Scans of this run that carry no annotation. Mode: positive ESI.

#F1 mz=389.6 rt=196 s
{56.8, 10}
{60.8, 4}
{75.7, 4}
{84.6, 39}
{84.6, 5}
{85.6, 7}
{86.6, 100}
{102.4, 12}
{129.2, 13}
{130.2, 53}
{130.3, 4}
{131.2, 8}
{133.2, 6}
{143.2, 5}
{145.1, 4}
{147.1, 85}
{148.1, 5}
{148.1, 5}
{149.1, 11}
{152.1, 4}
{167.0, 5}
{171.0, 4}
{182.0, 4}
{187.0, 4}
{214.9, 36}
{219.9, 4}
{234.8, 4}
{240.8, 9}
{242.9, 8}
{247.7, 4}
{255.9, 4}
{257.9, 22}
{258.8, 4}
{258.9, 7}
{258.9, 4}
{266.3, 4}

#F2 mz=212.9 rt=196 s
{70.7, 65}
{71.7, 6}
{84.6, 5}
{84.6, 5}
{85.5, 5}
{87.6, 4}
{88.5, 4}
{95.5, 4}
{98.5, 4}
{114.3, 5}
{116.3, 4}
{118.3, 4}
{121.2, 6}
{125.3, 100}
{126.3, 10}
{128.2, 3}
{135.1, 4}
{141.1, 4}
{144.2, 5}
{145.2, 4}
{153.1, 24}
{154.1, 5}
{169.0, 16}
{170.0, 3}
{170.0, 25}
{194.9, 32}
{195.9, 5}
{197.9, 12}
{212.9, 35}

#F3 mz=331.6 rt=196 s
{56.8, 30}
{70.7, 100}
{71.7, 8}
{72.7, 18}
{74.7, 8}
{74.7, 10}
{84.6, 76}
{84.6, 45}
{85.6, 6}
{86.6, 6}
{102.4, 18}
{110.4, 8}
{114.3, 8}
{127.3, 20}
{128.3, 7}
{130.3, 9}
{138.2, 6}
{144.1, 4}
{147.2, 23}
{155.1, 38}
{156.0, 4}
{158.1, 4}
{162.0, 5}
{167.0, 4}
{173.0, 9}
{173.0, 5}
{174.9, 4}
{182.9, 7}
{183.0, 6}
{190.9, 4}
{200.9, 4}
{223.9, 6}
{225.9, 5}
{229.2, 4}
{243.9, 13}
{330.1, 4}

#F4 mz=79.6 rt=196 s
{47.8, 8}
{49.8, 3}
{61.8, 17}
{64.7, 100}
{79.6, 49}

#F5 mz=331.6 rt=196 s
{56.8, 18}
{69.7, 10}
{70.7, 100}
{72.7, 13}
{74.7, 24}
{84.6, 61}
{84.6, 48}
{85.6, 9}
{85.6, 7}
{86.6, 24}
{102.4, 31}
{119.8, 9}
{126.3, 20}
{127.3, 10}
{129.3, 9}
{130.3, 11}
{138.2, 20}
{147.2, 11}
{151.1, 7}
{154.1, 7}
{155.1, 30}
{156.1, 7}
{173.0, 7}
{173.0, 6}
{178.9, 5}
{188.9, 7}
{190.9, 10}
{191.9, 6}
{196.9, 5}
{197.9, 19}
{200.9, 9}
{218.8, 5}
{227.9, 5}
{243.9, 11}
{309.0, 14}
{325.1, 6}

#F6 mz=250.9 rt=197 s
{56.8, 4}
{70.7, 6}
{81.6, 7}
{82.6, 14}
{83.6, 13}
{84.6, 3}
{84.6, 4}
{86.6, 15}
{93.5, 10}
{110.4, 100}
{111.4, 3}
{120.3, 5}
{138.2, 4}
{158.1, 4}
{166.0, 18}
{178.0, 25}
{205.9, 3}
{222.9, 18}
{232.9, 3}
{233.9, 7}
{250.9, 75}

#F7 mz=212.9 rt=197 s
{70.7, 4}
{70.7, 74}
{71.7, 7}
{83.6, 4}
{84.6, 5}
{84.6, 4}
{87.6, 5}
{88.5, 9}
{91.5, 6}
{93.5, 4}
{97.5, 5}
{105.4, 4}
{120.3, 6}
{125.3, 100}
{126.3, 10}
{127.3, 9}
{143.1, 6}
{144.2, 3}
{153.1, 46}
{154.1, 9}
{156.0, 6}
{166.0, 3}
{168.0, 6}
{169.0, 11}
{169.0, 3}
{170.0, 8}
{194.9, 35}
{195.9, 5}
{196.9, 4}
{197.9, 10}
{212.9, 5}
{212.9, 25}

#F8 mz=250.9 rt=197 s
{81.6, 7}
{82.6, 13}
{83.6, 16}
{86.6, 19}
{93.5, 10}
{110.4, 100}
{111.4, 5}
{138.2, 4}
{166.0, 23}
{178.0, 19}
{222.9, 17}
{233.9, 9}
{250.9, 63}

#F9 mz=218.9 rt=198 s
{51.8, 6}
{54.8, 6}
{55.8, 51}
{56.8, 12}
{57.7, 6}
{60.8, 6}
{70.7, 5}
{72.7, 100}
{77.6, 5}
{84.6, 22}
{84.6, 11}
{88.5, 5}
{95.5, 5}
{109.3, 6}
{110.4, 11}
{130.2, 7}
{153.0, 4}
{167.0, 5}
{171.0, 3}
{174.0, 6}
{185.9, 4}
{200.9, 4}

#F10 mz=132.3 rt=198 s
{56.8, 11}
{69.7, 20}
{70.7, 7}
{86.6, 3}
{86.6, 100}
{87.5, 4}
{87.6, 8}
{90.5, 3}
{91.5, 7}
{132.1, 5}

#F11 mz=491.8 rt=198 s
{70.7, 35}
{74.7, 15}
{129.2, 3}
{169.0, 6}
{188.9, 4}
{202.9, 100}
{203.9, 10}
{216.9, 26}
{273.9, 10}
{287.9, 4}

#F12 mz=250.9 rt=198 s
{81.6, 6}
{82.6, 12}
{83.6, 18}
{86.6, 10}
{93.5, 8}
{95.5, 6}
{110.4, 100}
{111.4, 4}
{138.2, 5}
{166.0, 10}
{178.0, 35}
{179.0, 3}
{205.9, 3}
{222.9, 11}
{232.9, 5}
{233.9, 5}
{250.9, 45}

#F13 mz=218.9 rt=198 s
{55.8, 24}
{56.8, 19}
{57.8, 15}
{60.8, 8}
{72.7, 100}
{73.7, 7}
{78.6, 8}
{82.6, 10}
{84.6, 13}
{84.6, 24}
{102.4, 8}
{109.4, 7}
{110.4, 11}
{111.4, 11}
{120.3, 8}
{133.2, 8}
{135.1, 4}
{146.1, 4}
{153.1, 6}
{174.0, 7}
{176.8, 5}
{180.8, 8}
{183.9, 4}

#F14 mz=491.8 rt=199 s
{70.7, 32}
{74.7, 7}
{169.0, 5}
{188.9, 4}
{202.9, 100}
{203.9, 10}
{216.9, 27}
{217.9, 3}
{273.9, 9}
{287.9, 4}

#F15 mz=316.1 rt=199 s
{70.7, 100}
{71.7, 5}
{72.7, 3}
{86.6, 20}
{183.0, 29}
{184.0, 3}

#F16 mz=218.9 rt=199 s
{55.8, 47}
{60.8, 18}
{60.8, 9}
{64.7, 8}
{69.7, 15}
{71.7, 10}
{72.7, 100}
{73.7, 12}
{84.6, 12}
{84.6, 27}
{86.6, 36}
{93.5, 14}
{95.5, 9}
{110.4, 25}
{120.3, 8}
{129.1, 6}
{130.2, 10}
{144.2, 6}
{152.2, 5}
{179.0, 3}

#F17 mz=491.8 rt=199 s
{70.7, 27}
{74.7, 6}
{169.0, 6}
{188.9, 4}
{202.9, 100}
{203.9, 7}
{216.9, 23}
{273.9, 11}
{287.9, 4}

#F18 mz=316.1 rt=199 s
{69.7, 3}
{70.7, 100}
{71.7, 3}
{84.6, 5}
{86.6, 16}
{130.2, 4}
{147.1, 3}
{183.0, 37}
{184.0, 3}
{210.9, 4}
{218.9, 4}

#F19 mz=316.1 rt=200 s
{70.7, 100}
{71.7, 7}
{72.7, 3}
{86.6, 19}
{143.2, 4}
{183.0, 55}
{184.0, 6}
{210.9, 9}
{218.9, 6}

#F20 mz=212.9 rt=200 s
{70.7, 40}
{71.7, 7}
{88.5, 4}
{98.5, 4}
{107.3, 3}
{114.3, 3}
{125.3, 100}
{126.3, 13}
{127.3, 5}
{144.2, 4}
{153.1, 17}
{169.0, 7}
{170.0, 5}
{194.9, 34}
{195.9, 6}
{212.9, 9}

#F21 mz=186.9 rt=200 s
{55.8, 5}
{56.7, 6}
{61.8, 12}
{65.7, 6}
{68.7, 6}
{70.7, 16}
{84.6, 13}
{86.6, 5}
{104.4, 6}
{104.4, 7}
{107.4, 6}
{115.3, 8}
{115.4, 5}
{117.3, 6}
{119.2, 5}
{129.2, 7}
{141.2, 4}
{145.2, 3}
{148.1, 7}
{162.1, 7}
{166.0, 4}
{166.1, 2}
{167.0, 6}
{169.0, 5}
{175.0, 8}
{184.0, 2}
{184.9, 2}
{186.8, 3}
{186.9, 100}

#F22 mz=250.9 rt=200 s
{81.6, 4}
{82.6, 12}
{83.6, 10}
{86.6, 19}
{93.5, 6}
{110.4, 100}
{111.4, 3}
{138.2, 5}
{166.0, 23}
{178.0, 28}
{222.9, 19}
{233.9, 5}
{250.9, 66}

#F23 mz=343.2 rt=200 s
{55.8, 3}
{70.7, 100}
{71.7, 4}
{72.7, 26}
{84.6, 11}
{86.6, 5}
{126.3, 3}
{130.2, 13}
{147.1, 41}
{148.1, 3}
{169.1, 14}
{183.0, 4}
{196.9, 5}
{226.9, 5}
{243.9, 86}
{244.9, 12}

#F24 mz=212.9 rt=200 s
{70.7, 55}
{72.7, 11}
{85.6, 4}
{86.6, 4}
{88.5, 8}
{98.5, 13}
{109.4, 3}
{111.4, 3}
{125.3, 100}
{126.3, 11}
{127.3, 4}
{129.2, 4}
{137.2, 4}
{153.1, 31}
{154.1, 9}
{155.1, 4}
{167.1, 3}
{169.0, 12}
{185.0, 3}
{193.9, 3}
{194.9, 48}
{195.9, 8}
{196.9, 7}
{197.9, 14}
{197.9, 3}
{198.9, 3}
{212.9, 5}
{212.9, 23}

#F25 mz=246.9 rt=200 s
{55.8, 13}
{56.8, 38}
{57.8, 11}
{70.7, 100}
{71.7, 26}
{72.7, 71}
{74.7, 13}
{74.7, 11}
{84.6, 77}
{85.5, 11}
{86.6, 13}
{106.4, 12}
{110.4, 18}
{118.3, 17}
{129.2, 13}
{129.3, 13}
{154.1, 8}
{156.1, 10}
{156.1, 22}
{171.0, 14}
{172.0, 9}
{180.9, 68}
{182.9, 7}
{183.0, 7}
{184.0, 8}
{185.0, 14}
{200.9, 16}
{201.0, 10}
{210.9, 9}
{215.8, 8}
{216.9, 8}
{217.9, 7}
{226.9, 10}
{228.8, 8}
{228.9, 8}
{229.9, 11}

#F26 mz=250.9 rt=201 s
{81.6, 6}
{82.6, 10}
{83.6, 10}
{86.6, 14}
{93.5, 8}
{95.5, 3}
{110.4, 100}
{111.4, 3}
{138.2, 7}
{166.0, 27}
{178.0, 27}
{222.9, 24}
{223.9, 4}
{233.9, 5}
{250.9, 79}

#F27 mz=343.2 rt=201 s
{70.7, 100}
{71.7, 5}
{72.7, 21}
{84.6, 19}
{101.5, 5}
{130.2, 6}
{147.1, 33}
{169.1, 10}
{196.9, 6}
{226.9, 4}
{243.9, 78}
{244.9, 6}

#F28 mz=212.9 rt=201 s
{56.8, 3}
{70.7, 32}
{91.5, 3}
{99.5, 4}
{125.3, 100}
{126.3, 7}
{127.3, 4}
{153.1, 9}
{167.0, 3}
{169.0, 14}
{170.0, 3}
{170.0, 10}
{171.0, 3}
{194.9, 40}
{212.9, 8}
{212.9, 7}

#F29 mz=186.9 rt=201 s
{65.7, 5}
{70.7, 24}
{71.7, 7}
{79.6, 6}
{84.6, 16}
{86.6, 12}
{89.5, 5}
{98.4, 10}
{99.5, 7}
{113.9, 7}
{116.3, 6}
{118.3, 7}
{118.8, 7}
{120.3, 6}
{129.1, 12}
{129.1, 6}
{129.2, 6}
{131.2, 5}
{137.1, 2}
{139.2, 12}
{140.2, 5}
{144.1, 3}
{146.0, 6}
{171.0, 4}
{186.9, 100}

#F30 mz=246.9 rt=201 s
{55.8, 26}
{56.8, 40}
{67.7, 14}
{70.7, 13}
{70.7, 30}
{72.7, 100}
{82.6, 15}
{82.6, 12}
{84.6, 62}
{84.6, 24}
{110.4, 18}
{116.3, 12}
{118.3, 25}
{123.2, 12}
{126.2, 13}
{130.2, 55}
{143.2, 10}
{145.1, 11}
{154.1, 10}
{156.1, 11}
{158.1, 26}
{158.1, 10}
{174.0, 15}
{178.9, 7}
{180.9, 89}
{181.9, 7}
{184.0, 50}
{184.9, 7}
{185.0, 7}
{190.0, 9}
{200.9, 15}
{202.9, 7}
{211.8, 8}
{228.8, 7}
{228.9, 13}
{229.9, 10}

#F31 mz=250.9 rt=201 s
{81.6, 7}
{82.6, 11}
{83.6, 13}
{86.6, 18}
{93.5, 10}
{110.4, 100}
{111.4, 8}
{166.0, 25}
{178.0, 25}
{222.9, 20}
{233.9, 7}
{250.9, 67}

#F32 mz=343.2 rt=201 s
{55.8, 4}
{70.7, 100}
{72.7, 26}
{84.6, 8}
{86.6, 4}
{98.5, 4}
{101.5, 3}
{130.2, 14}
{147.1, 34}
{148.1, 3}
{169.1, 12}
{170.1, 3}
{226.9, 5}
{243.9, 84}
{244.9, 11}

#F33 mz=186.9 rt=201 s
{56.7, 6}
{56.8, 8}
{61.8, 6}
{68.7, 6}
{69.7, 6}
{70.7, 7}
{70.7, 15}
{71.7, 6}
{83.6, 5}
{84.6, 6}
{98.4, 9}
{98.5, 8}
{115.3, 12}
{116.3, 6}
{126.2, 7}
{129.2, 7}
{130.1, 5}
{143.0, 2}
{144.1, 5}
{144.2, 4}
{146.1, 6}
{167.0, 4}
{167.9, 2}
{170.0, 9}
{184.9, 4}
{186.9, 100}

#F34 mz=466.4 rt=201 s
{56.8, 30}
{57.8, 11}
{61.8, 21}
{69.7, 10}
{72.7, 40}
{74.7, 40}
{82.6, 30}
{84.6, 30}
{88.5, 21}
{102.4, 10}
{104.4, 16}
{127.3, 100}
{134.2, 15}
{136.2, 13}
{137.2, 15}
{140.1, 9}
{144.0, 11}
{147.1, 9}
{148.1, 14}
{159.1, 13}
{171.0, 12}
{175.0, 79}
{175.0, 8}
{180.9, 10}
{188.0, 8}
{202.9, 18}
{216.9, 9}
{227.8, 13}
{244.8, 52}
{246.9, 26}
{250.9, 32}
{251.9, 9}
{260.8, 15}
{262.8, 9}
{269.9, 10}
{394.6, 10}

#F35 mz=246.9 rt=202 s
{55.8, 10}
{56.8, 34}
{57.8, 10}
{70.7, 33}
{72.7, 72}
{81.6, 10}
{84.6, 100}
{84.6, 26}
{106.4, 11}
{110.4, 37}
{112.4, 12}
{118.3, 15}
{129.2, 9}
{129.3, 10}
{130.2, 17}
{130.2, 10}
{139.2, 8}
{145.2, 19}
{153.1, 11}
{155.1, 6}
{157.1, 9}
{157.1, 8}
{167.0, 7}
{167.1, 9}
{170.1, 7}
{171.0, 7}
{180.9, 36}
{181.8, 7}
{184.0, 23}
{184.9, 7}
{186.9, 7}
{200.9, 11}
{216.8, 8}
{223.9, 7}
{227.8, 9}
{228.8, 6}

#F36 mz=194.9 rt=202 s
{45.9, 13}
{59.8, 12}
{69.7, 22}
{70.7, 41}
{70.7, 10}
{76.6, 100}
{86.6, 43}
{87.5, 18}
{100.0, 15}
{102.4, 20}
{104.4, 12}
{105.4, 17}
{107.3, 12}
{107.4, 12}
{110.4, 10}
{117.2, 17}
{125.3, 37}
{137.1, 6}
{148.1, 7}
{148.1, 9}
{149.6, 13}
{152.1, 12}
{153.1, 8}
{161.1, 6}
{166.9, 7}
{168.9, 12}
{192.9, 8}
{194.9, 8}
{194.9, 7}
{194.9, 12}

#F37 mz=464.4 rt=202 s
{56.8, 14}
{72.7, 100}
{74.7, 47}
{82.6, 17}
{84.6, 38}
{85.6, 8}
{86.6, 11}
{88.5, 7}
{102.4, 13}
{104.4, 17}
{110.4, 8}
{127.3, 27}
{129.2, 10}
{129.3, 7}
{130.2, 13}
{130.3, 8}
{142.2, 6}
{148.1, 28}
{152.1, 7}
{153.1, 7}
{162.0, 7}
{175.0, 39}
{187.0, 8}
{188.9, 22}
{200.9, 11}
{202.9, 21}
{214.9, 9}
{216.9, 58}
{217.9, 13}
{244.8, 7}
{244.8, 40}
{246.9, 22}
{250.9, 23}
{317.1, 7}
{350.2, 9}
{358.3, 6}

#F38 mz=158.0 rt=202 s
{61.7, 6}
{70.7, 10}
{73.6, 65}
{79.6, 6}
{79.6, 20}
{81.6, 6}
{86.6, 7}
{91.5, 7}
{107.3, 48}
{109.4, 5}
{110.4, 5}
{113.4, 10}
{113.4, 7}
{117.2, 100}
{121.2, 9}
{130.2, 5}
{141.0, 5}
{143.0, 4}
{155.0, 7}
{158.1, 10}

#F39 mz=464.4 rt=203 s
{56.8, 41}
{61.8, 13}
{72.7, 100}
{74.6, 14}
{74.7, 59}
{82.6, 13}
{84.6, 44}
{84.6, 14}
{86.6, 25}
{88.5, 14}
{102.4, 15}
{127.2, 17}
{127.3, 60}
{129.2, 30}
{130.2, 17}
{134.2, 31}
{142.2, 37}
{145.2, 13}
{148.1, 43}
{175.0, 77}
{183.0, 14}
{187.0, 32}
{188.9, 49}
{202.9, 40}
{214.9, 12}
{216.9, 93}
{226.8, 29}
{237.8, 14}
{244.8, 29}
{246.9, 44}
{247.9, 26}
{250.9, 36}
{251.3, 14}
{260.8, 13}
{262.8, 21}
{279.9, 13}

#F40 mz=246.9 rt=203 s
{55.8, 28}
{60.8, 16}
{70.7, 33}
{72.7, 99}
{74.7, 17}
{84.6, 100}
{84.6, 18}
{86.6, 16}
{86.6, 27}
{99.4, 14}
{102.4, 26}
{110.4, 19}
{118.3, 39}
{129.3, 16}
{129.7, 13}
{130.2, 30}
{144.1, 8}
{146.2, 12}
{147.1, 13}
{155.1, 14}
{156.0, 9}
{158.1, 10}
{167.0, 11}
{172.0, 10}
{180.9, 37}
{183.8, 10}
{183.9, 8}
{184.0, 55}
{185.0, 11}
{190.9, 8}
{198.9, 8}
{200.9, 10}
{207.9, 9}
{217.9, 9}
{229.9, 11}
{230.9, 12}

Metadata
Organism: Pseudomonas aeruginosa
Instrument: timsTOF Pro
Sample: time: grown to OD600 about 2; strain: isolate MHH16050; extract: methanol; material: bacterial cell pellet; medium: LB medium; method: reversed-phase C18 LC-MS, ESI positive, timsTOF Pro
Data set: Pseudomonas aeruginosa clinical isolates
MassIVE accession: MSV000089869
